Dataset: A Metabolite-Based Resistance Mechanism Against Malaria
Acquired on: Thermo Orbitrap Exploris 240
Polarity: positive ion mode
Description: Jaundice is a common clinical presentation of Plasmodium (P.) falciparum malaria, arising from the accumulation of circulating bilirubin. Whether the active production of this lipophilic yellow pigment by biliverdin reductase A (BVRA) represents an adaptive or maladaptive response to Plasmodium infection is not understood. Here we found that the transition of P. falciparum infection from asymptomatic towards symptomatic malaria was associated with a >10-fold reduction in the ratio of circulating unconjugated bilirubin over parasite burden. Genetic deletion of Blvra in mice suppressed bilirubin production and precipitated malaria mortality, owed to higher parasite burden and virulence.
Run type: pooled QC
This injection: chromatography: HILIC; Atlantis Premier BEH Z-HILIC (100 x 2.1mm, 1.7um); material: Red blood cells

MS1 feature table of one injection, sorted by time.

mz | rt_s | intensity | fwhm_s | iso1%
354.248 | 48 | 1.1e5 | 6 | -
629.173 | 48 | 1.1e5 | 5 | -
241.179 | 48 | 1.1e5 | 7 | -
267.159 | 48 | 1.0e5 | 6 | -
263.164 | 48 | 9.9e4 | 4 | -
239.200 | 48 | 9.9e4 | 4 | -
158.154 | 48 | 9.9e4 | 6 | -
269.174 | 48 | 9.6e4 | 7 | -
286.201 | 48 | 9.3e4 | 7 | -
311.185 | 48 | 9.0e4 | 6 | -
193.122 | 48 | 8.6e4 | 7 | -
293.174 | 48 | 8.6e4 | 7 | -
300.216 | 48 | 8.5e4 | 7 | -
255.159 | 48 | 8.3e4 | 8 | -
233.153 | 48 | 7.8e4 | 6 | -
258.206 | 48 | 7.6e4 | 6 | -
277.179 | 48 | 7.5e4 | 5 | -
272.222 | 48 | 7.4e4 | 4 | -
279.159 | 48 | 7.4e4 | 5 | -
207.138 | 48 | 6.9e4 | 7 | -
394.316 | 48 | 6.8e4 | 7 | -
239.127 | 48 | 6.7e4 | 8 | -
316.248 | 48 | 6.6e4 | 8 | -
219.138 | 48 | 6.4e4 | 5 | -
367.268 | 49 | 3.1e5 | 5 | -
625.178 | 49 | 2.6e5 | 7 | 29
235.154 | 49 | 2.6e5 | 5 | -
324.238 | 49 | 2.1e5 | 6 | -
183.078 | 49 | 2.0e5 | 3 | -
296.206 | 49 | 2.0e5 | 7 | -
255.112 | 49 | 1.8e5 | 8 | -
392.217 | 49 | 1.8e5 | 5 | -
101.059 | 49 | 1.8e5 | 6 | -
239.164 | 49 | 1.7e5 | 7 | -
237.148 | 49 | 1.6e5 | 6 | -
279.180 | 49 | 1.6e5 | 5 | -
181.122 | 49 | 1.4e5 | 7 | -
369.142 | 49 | 1.4e5 | 5 | -
281.174 | 49 | 1.4e5 | 6 | -
242.211 | 49 | 1.4e5 | 4 | -
253.179 | 49 | 1.3e5 | 8 | -
480.213 | 49 | 1.3e5 | 7 | -
283.190 | 49 | 1.3e5 | 7 | -
344.243 | 49 | 1.1e5 | 8 | -
223.133 | 49 | 1.1e5 | 6 | -
249.148 | 49 | 1.0e5 | 5 | -
288.253 | 49 | 9.5e4 | 9 | -
272.185 | 49 | 8.1e4 | 5 | -
370.258 | 49 | 7.8e4 | 8 | -
295.190 | 49 | 7.6e4 | 7 | -
558.384 | 49 | 7.2e4 | 4 | -
235.169 | 49 | 7.2e4 | 7 | -
253.143 | 49 | 7.1e4 | 8 | -
199.133 | 49 | 7.1e4 | 7 | -
372.274 | 49 | 6.7e4 | 4 | -
182.154 | 50 | 2.4e5 | 3 | -
82.065 | 50 | 2.4e5 | 8 | -
665.244 | 50 | 2.1e5 | 6 | 34
211.169 | 50 | 1.7e5 | 4 | -
244.154 | 50 | 1.6e5 | 7 | -
227.128 | 50 | 1.6e5 | 7 | -
197.153 | 50 | 1.4e5 | 5 | -
443.232 | 50 | 1.2e5 | 6 | -
179.106 | 50 | 1.1e5 | 6 | -
193.158 | 50 | 1.1e5 | 5 | -
288.180 | 50 | 1.1e5 | 7 | -
209.117 | 50 | 1.0e5 | 6 | -
205.122 | 50 | 1.0e5 | 7 | -
330.227 | 50 | 8.2e4 | 6 | -
358.222 | 50 | 8.2e4 | 7 | -
478.197 | 50 | 7.0e4 | 7 | -
175.148 | 50 | 6.4e4 | 4 | -
80.049 | 51 | 5.9e5 | 9 | -
207.159 | 51 | 4.7e5 | 4 | -
272.113 | 51 | 3.2e5 | 5 | -
194.081 | 51 | 3.0e5 | 7 | -
184.097 | 51 | 2.6e5 | 4 | -
191.106 | 51 | 2.3e5 | 5 | -
152.070 | 51 | 2.1e5 | 4 | -
354.284 | 51 | 2.1e5 | 4 | -
231.159 | 51 | 1.7e5 | 3 | -
167.106 | 51 | 1.4e5 | 5 | -
266.196 | 51 | 1.3e5 | 4 | -
256.300 | 51 | 1.3e5 | 9 | -
224.185 | 51 | 1.3e5 | 6 | -
183.138 | 51 | 1.0e5 | 5 | -
347.182 | 51 | 9.0e4 | 4 | -
500.342 | 51 | 8.4e4 | 4 | -
274.165 | 51 | 7.3e4 | 7 | -
294.191 | 51 | 7.1e4 | 8 | -
657.254 | 51 | 6.5e4 | 7 | -
221.138 | 51 | 6.4e4 | 6 | -
226.180 | 52 | 6.2e5 | 5 | -
345.144 | 52 | 5.6e5 | 6 | 23
209.093 | 52 | 5.3e5 | 3 | -
375.155 | 52 | 4.0e5 | 8 | -
296.243 | 52 | 3.8e5 | 5 | -
377.170 | 52 | 3.3e5 | 7 | -
200.164 | 52 | 2.4e5 | 6 | -
299.139 | 52 | 2.1e5 | 7 | -
216.195 | 52 | 1.9e5 | 3 | -
479.205 | 52 | 1.4e5 | 6 | -
242.284 | 52 | 1.1e5 | 7 | -
540.233 | 52 | 9.8e4 | 6 | -
496.207 | 52 | 9.7e4 | 6 | -
195.101 | 52 | 9.4e4 | 7 | -
422.228 | 52 | 8.4e4 | 4 | -
169.122 | 52 | 6.9e4 | 7 | -
180.102 | 52 | 6.6e4 | 7 | -
295.211 | 52 | 3.6e5 | 4 | -
273.167 | 52 | 2.9e5 | 4 | -
331.165 | 52 | 2.8e5 | 5 | -
242.102 | 52 | 2.6e5 | 7 | -
316.118 | 52 | 2.0e5 | 5 | -
228.268 | 52 | 2.0e5 | 6 | -
177.091 | 52 | 1.7e5 | 6 | -
191.128 | 52 | 1.6e5 | 4 | -
312.238 | 52 | 1.4e5 | 6 | -
230.175 | 52 | 1.3e5 | 8 | -
211.133 | 52 | 1.2e5 | 8 | -
186.149 | 52 | 1.1e5 | 6 | -
599.249 | 52 | 1.1e5 | 6 | -
115.075 | 52 | 1.0e5 | 6 | -
356.264 | 52 | 9.8e4 | 6 | -
442.300 | 52 | 9.5e4 | 4 | -
624.170 | 52 | 9.4e4 | 8 | -
471.175 | 52 | 8.8e4 | 5 | -
155.106 | 52 | 8.7e4 | 11 | -
340.232 | 52 | 7.8e4 | 8 | -
325.248 | 52 | 7.7e4 | 4 | -
508.207 | 52 | 7.3e4 | 7 | -
324.201 | 52 | 6.7e4 | 9 | -
298.186 | 53 | 5.7e5 | 6 | -
317.113 | 53 | 5.6e5 | 4 | -
172.133 | 53 | 4.8e5 | 7 | -
450.357 | 53 | 3.5e5 | 5 | 29
193.107 | 53 | 3.3e5 | 5 | -
448.341 | 53 | 2.4e5 | 4 | -
355.126 | 53 | 2.2e5 | 4 | -
528.233 | 53 | 2.0e5 | 4 | -
342.212 | 53 | 1.9e5 | 5 | -
198.149 | 53 | 1.7e5 | 4 | -
228.123 | 53 | 1.3e5 | 4 | -
409.160 | 53 | 1.3e5 | 7 | -
268.211 | 53 | 1.1e5 | 10 | -
524.202 | 53 | 1.1e5 | 5 | -
240.086 | 53 | 1.1e5 | 7 | -
395.181 | 53 | 1.0e5 | 5 | -
285.123 | 53 | 9.6e4 | 7 | -
452.373 | 53 | 8.5e4 | 4 | -
228.159 | 53 | 8.4e4 | 7 | -
631.276 | 53 | 8.1e4 | 4 | -
313.118 | 53 | 7.2e4 | 4 | -
318.191 | 53 | 7.1e4 | 12 | -
416.267 | 53 | 7.0e4 | 4 | -
393.165 | 54 | 5.1e5 | 6 | -
412.341 | 54 | 3.8e5 | 5 | -
422.326 | 54 | 3.6e5 | 4 | -
300.289 | 54 | 2.7e5 | 4 | -
268.175 | 54 | 2.7e5 | 6 | -
210.112 | 54 | 2.6e5 | 10 | -
378.202 | 54 | 2.5e5 | 4 | -
224.149 | 54 | 2.4e5 | 6 | -
274.128 | 54 | 2.4e5 | 4 | -
87.044 | 54 | 1.9e5 | 7 | -
494.191 | 54 | 1.5e5 | 4 | -
342.248 | 54 | 1.1e5 | 4 | -
252.180 | 54 | 1.1e5 | 7 | -
371.100 | 54 | 8.9e4 | 4 | -
647.270 | 54 | 8.1e4 | 7 | -
526.218 | 54 | 6.7e4 | 7 | -
226.107 | 55 | 5.0e5 | 4 | -
179.128 | 55 | 3.4e5 | 4 | -
633.254 | 55 | 3.2e5 | 4 | -
450.378 | 55 | 2.6e5 | 5 | -
401.261 | 55 | 2.2e5 | 4 | -
423.275 | 55 | 2.1e5 | 3 | -
244.118 | 55 | 1.9e5 | 6 | -
512.202 | 55 | 1.6e5 | 5 | -
116.107 | 55 | 1.6e5 | 16 | -
423.176 | 55 | 1.5e5 | 3 | -
298.222 | 55 | 1.2e5 | 5 | -
316.211 | 56 | 5.8e5 | 4 | -
200.237 | 56 | 5.4e5 | 3 | -
270.191 | 56 | 5.4e5 | 4 | -
326.217 | 56 | 5.3e5 | 4 | -
287.080 | 56 | 5.3e5 | 4 | -
391.149 | 56 | 5.2e5 | 3 | -
302.102 | 56 | 5.1e5 | 4 | -
652.410 | 56 | 4.8e5 | 3 | -
193.143 | 56 | 4.7e5 | 5 | -
650.438 | 56 | 4.6e5 | 5 | -
363.154 | 56 | 4.6e5 | 4 | -
223.154 | 56 | 4.6e5 | 6 | -
253.164 | 56 | 4.4e5 | 4 | -
170.117 | 56 | 4.2e5 | 4 | -
182.985 | 56 | 3.6e5 | 6 | -
347.123 | 56 | 3.2e5 | 3 | -
214.107 | 56 | 2.9e5 | 5 | -
226.164 | 56 | 2.8e5 | 3 | -
